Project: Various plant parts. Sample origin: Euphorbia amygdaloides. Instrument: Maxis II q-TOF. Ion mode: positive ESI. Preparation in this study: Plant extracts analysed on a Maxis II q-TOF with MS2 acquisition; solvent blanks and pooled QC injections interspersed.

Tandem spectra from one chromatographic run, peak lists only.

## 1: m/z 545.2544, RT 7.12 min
ProductMz:
293.153 275.140 363.196 105.032 251.141 294.156 397.174 353.172 236.115 276.147 364.198 247.157 265.156
intensity:
999 270 233 152 104 96 47 34 29 28 24 24 22

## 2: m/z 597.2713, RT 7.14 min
ProductMz:
293.153 251.143 105.033 275.147 363.191 294.157 251.108 311.160 310.151 327.157 281.150 313.183 105.066 328.159 397.194 235.116 309.146 353.176 263.146 107.083 291.143 159.081
intensity:
999 274 227 199 180 138 112 104 90 77 76 68 63 62 61 61 59 57 52 47 46 45

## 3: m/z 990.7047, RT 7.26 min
ProductMz:
469.331 487.339 470.333 435.323 453.337 109.100 488.341 267.195 271.243 504.369 379.261 203.107 451.321 417.309 121.099 203.142 454.336 436.327
intensity:
999 290 222 126 101 76 75 56 55 36 34 31 29 29 27 25 24 22

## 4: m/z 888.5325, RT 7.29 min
ProductMz:
888.530 333.240 229.143 349.234 275.200 259.205 273.184 147.116 257.192 145.099 269.174 159.117 121.101 133.100 623.425 93.071 95.086 131.085 119.085 161.132 107.084 173.134
intensity:
999 707 701 609 576 551 525 508 491 490 429 422 415 385 371 368 368 360 323 316 310 297

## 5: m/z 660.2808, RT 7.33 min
ProductMz:
124.040 249.127 267.137 293.154 434.196 250.134 660.283 251.142 311.167 105.033 291.133 275.144 268.142 106.029 265.156 309.149 161.093 452.202 235.113 292.145 310.159 187.114
intensity:
999 632 593 536 471 441 316 232 228 227 226 205 179 173 153 151 146 141 133 132 128 117

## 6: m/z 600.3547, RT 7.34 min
ProductMz:
311.163 177.128 313.182 107.048 293.154 295.170 265.160 329.178 199.113 253.126 389.191 312.164 133.066 225.125 281.155 267.176 371.184 283.167 135.080 147.082 209.129 235.131
intensity:
999 415 313 265 263 212 211 185 163 151 136 121 117 108 96 87 82 73 73 71 69 67

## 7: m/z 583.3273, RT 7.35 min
ProductMz:
311.164 293.153 177.128 312.169 329.168 119.087 389.194 253.121 265.163 157.103 159.118 161.094 107.047 203.109 283.177 255.128 343.188 529.349 199.110 177.089 91.052 404.335
intensity:
999 204 136 112 83 75 73 71 68 61 58 47 45 45 45 42 42 42 41 41 40 40

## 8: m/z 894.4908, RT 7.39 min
ProductMz:
894.490 125.094 229.146 279.229 355.180 157.100 93.072 439.359 311.184 421.339 228.130 263.162 373.116 681.373 109.100 693.380 107.099 301.080 383.253 429.324 750.420 777.408
intensity:
999 84 58 56 50 50 49 49 48 46 45 45 43 42 40 40 38 38 38 38 37 37

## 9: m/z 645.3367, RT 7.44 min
ProductMz:
587.277 313.177 645.339 295.165 588.266 124.037 297.148 267.147 253.127 268.096 401.236 311.165 145.102 229.146 261.132 296.182 143.084 295.127 325.207 191.102 232.149 255.101
intensity:
999 648 556 380 231 184 177 171 165 145 145 144 143 136 127 112 108 107 105 104 103 103

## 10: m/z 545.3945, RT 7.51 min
ProductMz:
545.389 313.175 131.089 357.160 319.299 510.340 293.150 413.267 203.138 197.133 107.049 295.168 180.151 241.126 97.069 307.128 184.083 121.063 165.092 171.118 241.165 130.154
intensity:
999 477 303 293 280 267 262 262 255 250 242 230 220 214 204 202 179 174 174 174 174 169

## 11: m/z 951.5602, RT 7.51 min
ProductMz:
415.210 173.058 241.123 199.075 269.115 327.154 223.110 345.174 163.075 251.107 99.043 265.142 213.129 149.095 133.066 537.246 309.148 195.112 196.089 225.128 161.061 195.083
intensity:
999 961 872 626 610 515 489 465 326 299 291 245 234 204 204 191 189 175 166 163 161 159

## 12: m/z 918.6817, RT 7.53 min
ProductMz:
469.331 487.340 470.335 451.324 488.340 203.109 119.084 267.196 504.369 203.144 175.148 441.331 423.324 107.086 231.137 121.101 149.131 147.119 353.254 173.137 95.087 109.100
intensity:
999 476 152 117 89 63 59 51 48 41 36 32 30 26 24 24 23 23 21 21 21 21

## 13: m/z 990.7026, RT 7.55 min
ProductMz:
469.329 487.340 470.334 347.221 488.346 203.106 504.364 109.100 267.196 149.130 451.318 469.396 175.146 365.235 173.133 205.122 123.115 133.099 161.132 147.116 203.142 157.103
intensity:
999 623 227 188 127 79 75 62 58 54 49 47 42 42 40 39 37 36 36 33 32 27

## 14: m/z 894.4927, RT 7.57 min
ProductMz:
894.487 229.141 337.275 848.451 808.400 133.101 735.385 776.436 624.345 185.042 807.401 790.431 161.118 750.393 623.339 750.416 157.099 149.100 215.176 777.415 569.281 263.232
intensity:
999 63 56 48 47 47 45 45 43 42 41 41 41 39 38 38 36 35 35 35 35 33

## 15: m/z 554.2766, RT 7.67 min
ProductMz:
345.169 415.210 285.149 327.155 189.089 313.179 295.169 299.164 309.144 179.070 397.196 267.138 317.179 207.102 257.152 267.176 149.093 243.100 105.036 416.218 281.149 249.162
intensity:
999 693 648 576 539 299 295 282 270 260 229 224 220 171 164 160 152 147 143 136 130 129

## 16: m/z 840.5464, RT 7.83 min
ProductMz:
333.240 625.443 229.147 349.232 567.399 259.207 505.354 487.337 275.201 607.437 269.172 527.374 608.445 367.253 643.450 626.457 161.129 367.240 109.102 121.101 334.247 143.089
intensity:
999 978 496 491 466 442 425 390 347 336 323 269 249 215 202 199 185 172 162 161 157 153

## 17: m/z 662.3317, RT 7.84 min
ProductMz:
434.194 124.040 452.205 311.162 151.112 416.178 293.149 435.198 329.176 106.028 253.115 265.155 494.210 283.173 225.132 227.139 314.184 157.101 149.099 313.171 247.146 159.079
intensity:
999 468 269 252 171 143 127 107 88 82 77 73 71 65 63 55 52 50 47 46 41 41

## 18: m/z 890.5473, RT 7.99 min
ProductMz:
890.538 259.208 333.243 349.238 229.143 155.107 121.101 119.085 147.117 273.181 93.069 275.199 609.447 159.115 277.216 145.102 95.084 269.172 335.253 107.084 241.140 261.220
intensity:
999 753 624 594 577 569 559 498 490 478 468 434 434 411 398 397 377 377 376 370 346 335

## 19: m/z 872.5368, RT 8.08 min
ProductMz:
273.184 351.254 335.257 259.206 872.539 275.199 625.437 347.222 333.242 109.101 289.183 147.117 269.171 229.147 365.230 241.147 93.070 145.100 137.099 623.421 149.134 107.083
intensity:
999 972 958 936 931 889 816 792 748 717 673 663 619 592 556 536 521 512 507 507 495 473

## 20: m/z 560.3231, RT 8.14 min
ProductMz:
295.168 443.241 277.158 337.178 313.180 365.209 383.220 355.189 296.173 267.175 444.241 225.124 83.049 425.225 253.121 366.210 278.162 183.116 338.178 249.164 231.105 356.192
intensity:
999 460 302 274 198 167 158 121 91 79 72 69 67 63 51 50 38 34 34 32 30 30

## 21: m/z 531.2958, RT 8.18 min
ProductMz:
163.075 313.179 383.222 295.169 481.369 255.135 463.365 314.180 497.360 384.229 365.210 403.335 163.109 109.101 225.130 107.086 121.103 265.198 219.143 421.347 277.157 135.081
intensity:
999 914 849 524 483 234 144 112 111 105 104 102 99 96 92 84 81 81 73 72 70 62

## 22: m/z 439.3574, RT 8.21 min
ProductMz:
439.357 421.346 109.100 193.158 422.347 403.335 217.195 161.133 205.158 121.102 191.141 175.148 243.209 339.267 215.179 203.179 187.147 221.154 189.164 159.117 133.102 179.142
intensity:
999 359 95 91 74 55 50 37 36 29 26 26 25 24 23 22 21 20 20 19 19 19

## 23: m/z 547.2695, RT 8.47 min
ProductMz:
295.168 337.178 277.157 313.177 267.172 105.033 239.103 278.163 296.169 249.164 183.114 355.187 293.152 383.229 262.134 109.099 365.211 161.094 253.117 133.098 453.337 189.163
intensity:
999 980 637 203 184 93 89 77 77 71 66 58 55 50 48 43 42 40 40 37 37 36

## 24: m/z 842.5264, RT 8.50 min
ProductMz:
184.072 335.256 627.459 529.384 609.449 185.075 367.246 269.170 824.501 349.236 808.507 336.257
intensity:
999 158 94 60 58 48 37 37 34 30 23 21

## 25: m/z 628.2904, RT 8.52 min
ProductMz:
295.168 124.039 277.156 540.234 418.202 105.033 488.244 313.179 267.173 506.250 541.237 419.203 225.128 296.172 239.108 278.162 199.109 249.164 183.117 311.161 197.133 436.213
intensity:
999 828 756 740 528 511 170 160 152 149 127 121 119 117 102 95 87 75 70 62 60 56

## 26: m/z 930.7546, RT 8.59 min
ProductMz:
439.356 421.345 440.357 457.369 422.346 109.100 161.133 403.333 243.209 179.142 458.368
intensity:
999 223 180 89 51 44 29 29 26 24 20

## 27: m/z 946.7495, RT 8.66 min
ProductMz:
439.356 440.359 421.344 455.349 109.101 457.365 422.349 437.339 193.159 161.132 456.353 339.267 403.335
intensity:
999 185 181 143 54 46 34 31 29 26 24 21 21

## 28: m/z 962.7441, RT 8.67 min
ProductMz:
439.356 440.358 455.350 421.344 109.100 456.354 193.159 437.338 422.350 490.386 397.308 161.131 379.297 221.153 175.148 403.335 217.195 473.360 339.269 191.144 205.158
intensity:
999 220 207 170 66 48 48 35 35 34 31 29 28 28 27 27 27 26 23 23 21

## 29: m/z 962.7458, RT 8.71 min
ProductMz:
439.356 455.350 440.359 421.345 490.387 397.309 456.354 109.100 437.339 193.158 422.348 473.361 221.153 339.267 379.298 161.132
intensity:
999 208 193 153 46 44 42 40 38 33 26 23 22 22 21 21

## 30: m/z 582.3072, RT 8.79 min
ProductMz:
383.221 163.075 313.179 295.168 255.137 267.174 384.222 365.210 314.180 107.085 135.079 296.170 163.110 225.127 164.078 443.239 149.094 277.156 285.184 355.185 199.110 253.123
intensity:
999 882 843 623 290 170 155 136 106 105 100 83 82 66 66 56 54 52 42 31 31 30

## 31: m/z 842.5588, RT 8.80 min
ProductMz:
335.255 184.073 569.416 229.144 529.386 627.459 609.447 489.361 349.238 269.172 367.246 275.199 628.464 261.215 335.297 293.205 527.371 309.203 587.431 243.213 336.259 337.263
intensity:
999 631 491 367 347 339 333 268 264 225 182 167 150 138 116 108 94 90 84 80 79 68

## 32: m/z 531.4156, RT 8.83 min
ProductMz:
326.139 119.087 151.112 175.143 295.166 439.326 371.257 531.422 229.196 185.140 88.071 177.052 173.100 379.302 199.154 147.116 497.356 179.138 131.083 133.102 121.062 499.386
intensity:
999 890 861 819 819 819 766 747 681 600 595 595 566 552 547 528 509 495 490 490 485 481

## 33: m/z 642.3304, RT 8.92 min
ProductMz:
253.120 293.152 105.034 311.163 267.139 265.158 250.136 249.127 363.196 313.183 275.144 294.155 309.148 251.144 225.125 295.173 415.189 254.123 187.109 397.180 177.123 253.158
intensity:
999 908 480 397 389 363 339 299 274 226 223 185 183 167 113 111 110 107 96 96 81 77

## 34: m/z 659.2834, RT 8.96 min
ProductMz:
105.033 309.147 283.167 327.160 293.157 106.037 311.165 267.137 243.141 241.119 125.098 281.150 217.122 310.152 414.179 223.117 503.240 345.167 149.095 415.190 299.164 265.163
intensity:
999 196 186 148 133 96 91 75 75 71 70 69 67 66 66 65 62 61 58 57 55 51

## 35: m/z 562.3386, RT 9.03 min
ProductMz:
383.219 163.075 313.179 295.168 267.173 384.220 255.139 107.083 135.081 314.181 163.105 365.209 277.160 225.126 88.080 164.079 187.112 211.113 443.237 296.173 269.150 237.131
intensity:
999 762 666 508 154 151 140 124 121 102 85 79 69 62 60 45 45 42 40 37 35 35

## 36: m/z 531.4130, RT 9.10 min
ProductMz:
531.406 313.178 173.133 133.098 125.095 271.242 314.186 453.286 305.248 71.051 497.384 437.333 481.377 513.351 187.096 119.087 199.152 229.147 296.165 93.071 235.164 135.115
intensity:
999 592 565 431 376 342 337 310 276 263 263 245 234 231 229 216 208 205 200 197 197 189

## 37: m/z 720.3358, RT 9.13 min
ProductMz:
508.193 180.064 124.039 177.126 526.206 107.048 466.187 509.196 106.028 484.189 720.340 163.073 181.070 147.080 527.212 490.185 162.072 199.108 213.090 95.051 343.150 79.054
intensity:
999 461 227 210 188 148 132 130 89 88 50 42 39 37 35 33 28 28 25 25 23 22

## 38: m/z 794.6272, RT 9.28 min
ProductMz:
270.314 794.625 271.319 295.166 313.175
intensity:
999 132 110 45 42

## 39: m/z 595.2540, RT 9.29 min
ProductMz:
595.253 189.091 295.168 267.174 270.307 277.156 313.177 207.099 479.369 535.235 227.108 239.174 184.069 171.118 253.126 225.129 225.160 183.112 211.111 175.075 480.382 217.131
intensity:
999 194 185 141 48 45 34 33 32 32 26 21 20 19 19 19 18 18 18 16 15 14

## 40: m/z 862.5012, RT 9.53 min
ProductMz:
862.499 776.414 775.422 666.363 392.314 815.450 665.350 626.326 625.315 736.386 145.053 816.456 229.142 594.305 735.388 844.484 81.071 758.420 185.078 83.010 179.142 775.502
intensity:
999 140 87 82 82 80 80 69 53 52 44 42 41 33 32 32 30 29 28 28 27 27

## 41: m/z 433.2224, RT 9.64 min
ProductMz:
433.219 171.079 135.081 415.319 216.113 327.160 415.208 269.115 397.308 311.162 345.167 241.120 211.113 201.090 172.087 213.086 173.096 165.090 223.110 200.082 199.111 145.065
intensity:
999 594 557 527 471 457 441 369 360 353 349 329 327 318 317 308 302 278 270 269 266 259

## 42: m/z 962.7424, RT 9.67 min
ProductMz:
439.356 455.349 456.354 490.387 440.358 189.162 421.345 473.364 383.292 301.212 119.086 287.201 137.134 491.390 207.174 365.282 163.147 261.183 135.116 437.342 173.131 315.237
intensity:
999 963 224 219 207 142 67 57 56 51 48 48 38 37 33 33 33 32 28 28 27 26

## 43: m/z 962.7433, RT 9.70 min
ProductMz:
439.356 455.350 440.359 490.386 456.353 189.164 383.293 301.215 421.345 491.390 137.132 287.200 365.282 207.173 315.230 191.142 147.115 173.132 119.084
intensity:
999 897 230 221 212 131 56 56 54 48 39 35 30 29 27 25 25 24 20

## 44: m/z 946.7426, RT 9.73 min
ProductMz:
439.354 455.350 456.356 440.356 397.308 474.391 490.387 421.345 189.165 379.295 473.363 329.249 398.312 330.251 457.362 339.272 109.099 137.132 121.101 301.216 173.132 147.120
intensity:
999 782 194 192 174 148 133 113 96 92 70 60 60 46 46 46 46 43 43 41 40 38

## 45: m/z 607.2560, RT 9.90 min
ProductMz:
607.251 547.232 313.178 295.167 293.153 133.066 309.146 373.193 191.110 235.133 579.256 149.095 251.138 311.161 177.089 314.185 177.128 281.147 311.152 269.154 241.144 548.233
intensity:
999 179 103 74 58 52 42 40 37 34 34 32 30 29 27 26 25 25 24 24 23 23

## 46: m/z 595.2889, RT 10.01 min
ProductMz:
217.121 595.288 253.121 267.138 218.125 249.127 279.137 307.133 325.142 265.116 297.151 295.128 233.118 235.134
intensity:
999 400 188 163 67 57 42 41 40 35 27 25 24 20

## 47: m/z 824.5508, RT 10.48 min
ProductMz:
335.257 609.450 627.460 349.234 628.462 275.201 610.444 351.251 259.206 333.244 336.260 257.193 277.219 184.070 557.410 109.100 95.086 335.323 163.149 119.089 337.264 555.393
intensity:
999 597 480 422 191 172 126 108 102 89 80 61 61 47 47 44 43 39 38 37 36 36

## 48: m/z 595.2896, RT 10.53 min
ProductMz:
217.122 595.284 253.119 267.135 218.128 147.044 307.132 325.134 249.124 297.145 279.136 251.142 235.132 254.126 313.141 295.166
intensity:
999 350 227 165 62 43 35 32 31 30 29 28 27 25 22 22

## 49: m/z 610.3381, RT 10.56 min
ProductMz:
313.179 295.168 383.220 253.122 267.173 314.182 277.157 296.171 173.096 225.126 203.106 137.095 201.090 211.110 239.143 384.225 145.101 177.126 253.156 365.210 271.132 189.090
intensity:
999 597 248 126 126 119 80 73 62 60 50 44 41 32 31 29 27 25 25 23 23 23

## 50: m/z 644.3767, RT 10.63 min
ProductMz:
345.169 293.151 257.115 311.164 177.127 309.148 310.151 415.206 327.158 297.149 107.049 298.157 368.197 269.114 263.145 267.136 281.153 280.144 279.134 253.121 269.153 381.206
intensity:
999 910 789 718 573 561 516 507 503 497 373 349 293 285 283 281 263 259 252 247 220 183

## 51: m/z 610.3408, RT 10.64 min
ProductMz:
313.179 295.168 383.221 327.157 177.127 253.121 293.152 257.116 107.049 309.149 267.173 263.142 314.182 173.097 225.124 345.170 297.147 277.158 310.152 279.139 201.091 294.155
intensity:
999 567 229 208 207 196 173 169 168 161 154 125 92 86 85 85 79 77 75 74 72 70

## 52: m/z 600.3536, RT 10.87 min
ProductMz:
313.179 295.169 314.182 133.063 267.176 107.049 203.143 134.066 204.143 225.124 285.186 277.159 147.081 121.027 253.122 207.113 191.107 249.164 296.170 163.111 235.111 171.081
intensity:
999 170 105 90 71 67 65 58 41 38 38 34 33 33 31 30 29 28 28 26 25 23

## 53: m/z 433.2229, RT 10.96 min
ProductMz:
415.318 397.308 416.322 311.163 345.167 398.313 369.313 417.332 293.154 267.139 370.319 381.205 371.292 250.135 310.154 312.164 399.319 269.115 111.078 433.222 268.146 372.296
intensity:
999 971 464 433 399 384 380 225 201 154 150 134 130 114 113 107 104 87 84 82 78 77

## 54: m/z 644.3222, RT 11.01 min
ProductMz:
313.179 295.168 383.220 253.122 314.181 267.173 277.157 296.172 225.127 173.095 203.105 201.091 239.143 137.096 211.111 253.158 249.162
intensity:
999 519 177 114 109 98 80 62 51 48 44 41 40 37 27 25 22

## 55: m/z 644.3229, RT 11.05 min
ProductMz:
313.180 295.169 383.220 314.182 267.173 253.121 277.158 296.171 173.095 225.126 203.106 201.090 384.223 137.096 285.184 239.142
intensity:
999 481 200 104 97 95 61 55 43 40 30 29 28 23 22 21

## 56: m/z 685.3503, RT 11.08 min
ProductMz:
177.125 163.075 293.155 311.161 335.163 295.168 253.121 283.170 294.157 107.048 271.127 312.165 371.182 365.205 353.173 155.071 354.186 124.040 109.062 418.199 277.163 336.161
intensity:
999 919 864 711 620 547 470 404 379 371 300 272 267 250 246 220 218 217 209 209 203 193

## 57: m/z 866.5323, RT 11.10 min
ProductMz:
313.271 333.241 866.532 589.479 259.205 349.233 815.490 217.157 239.234 547.431 314.275 571.470 275.197 291.199 539.280 257.190 832.503 587.454 331.280 559.256 95.086 590.493
intensity:
999 383 324 314 299 278 271 176 173 170 153 142 138 137 121 117 114 98 81 74 73 67

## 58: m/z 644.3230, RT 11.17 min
ProductMz:
313.178 295.168 383.217 163.075 314.181 267.173 253.119 311.164 296.176 277.160 255.135 293.153 173.096 399.211 365.209 107.086 384.220 199.108 203.105 71.051 239.141 177.126
intensity:
999 510 326 187 147 128 102 89 84 80 78 73 57 55 51 51 40 39 36 34 33 32

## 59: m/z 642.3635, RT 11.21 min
ProductMz:
313.178 295.168 314.185 267.174 311.164 225.128 177.124 293.151 296.169 355.184 211.109 277.159 253.126 283.162 195.117 285.189 121.100 237.127 197.130 149.096 123.079 163.115
intensity:
999 226 115 111 77 53 45 43 40 39 37 37 35 32 32 30 30 28 27 27 26 26

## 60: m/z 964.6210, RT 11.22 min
ProductMz:
313.272 349.235 587.464 547.432 507.402 275.198 605.475 269.173 229.143 467.369 309.205 314.279 588.468 350.238 508.403 548.440 257.184 227.127 283.187 749.513 291.196 133.102
intensity:
999 483 401 386 384 267 245 234 197 149 135 114 108 79 72 72 65 62 59 54 50 50
